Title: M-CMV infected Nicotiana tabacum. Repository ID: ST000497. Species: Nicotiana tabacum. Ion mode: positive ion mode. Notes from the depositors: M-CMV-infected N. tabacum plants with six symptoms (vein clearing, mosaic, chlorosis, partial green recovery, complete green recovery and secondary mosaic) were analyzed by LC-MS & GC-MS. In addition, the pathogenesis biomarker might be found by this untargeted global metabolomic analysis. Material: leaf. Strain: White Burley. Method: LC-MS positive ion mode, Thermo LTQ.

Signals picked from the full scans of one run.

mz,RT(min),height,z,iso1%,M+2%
228.2,4.88,3.4e5,1,18,-
282.3,4.88,2.2e5,1,14,-
95.6,4.88,1.6e5,-,-,-
450.3,4.88,1.4e5,1,22,-
244.4,4.90,1.4e5,-,-,-
288.4,4.91,1.5e6,1,18,3
304.3,4.91,1.2e5,-,-,-
287.3,4.92,1.3e5,-,-,-
345.4,4.92,1.1e5,-,-,-
244.3,4.93,2.2e5,1,20,-
393.4,4.94,1.7e5,1,32,11
370.3,4.94,7.9e4,-,-,-
291.3,4.95,1.2e5,1,17,-
274.4,4.95,7.4e4,-,-,-
348.2,4.95,1.8e6,1,20,4
353.4,4.95,5.6e5,1,22,-
404.1,4.95,4.6e5,1,21,4
683.0,4.95,2.3e5,1,23,11
213.2,4.95,9.5e4,-,-,-
409.3,4.95,6.6e4,1,30,24
225.3,4.96,2.1e5,1,19,28
371.3,4.96,7.3e4,-,-,-
277.2,4.97,4.3e5,1,21,-
368.3,4.97,2.0e5,1,31,-
275.3,4.97,1.4e5,-,-,-
373.4,4.97,1.3e5,1,22,-
351.3,4.97,1.2e5,-,-,-
367.6,4.97,7.2e4,-,-,-
302.5,4.97,1.8e6,1,23,-
346.5,4.97,9.7e5,1,22,-
390.5,4.97,1.9e5,1,35,-
258.4,4.99,1.1e5,1,17,-
507.5,4.99,1.3e5,1,24,-
502.2,4.99,1.1e5,1,23,12
996.9,5.00,8.0e4,-,-,-
183.2,5.00,7.0e4,-,-,-
316.5,5.02,8.5e5,-,-,-
340.3,5.02,1.3e5,1,30,25
345.4,5.03,1.2e5,-,-,-
287.3,5.03,1.1e5,-,-,-
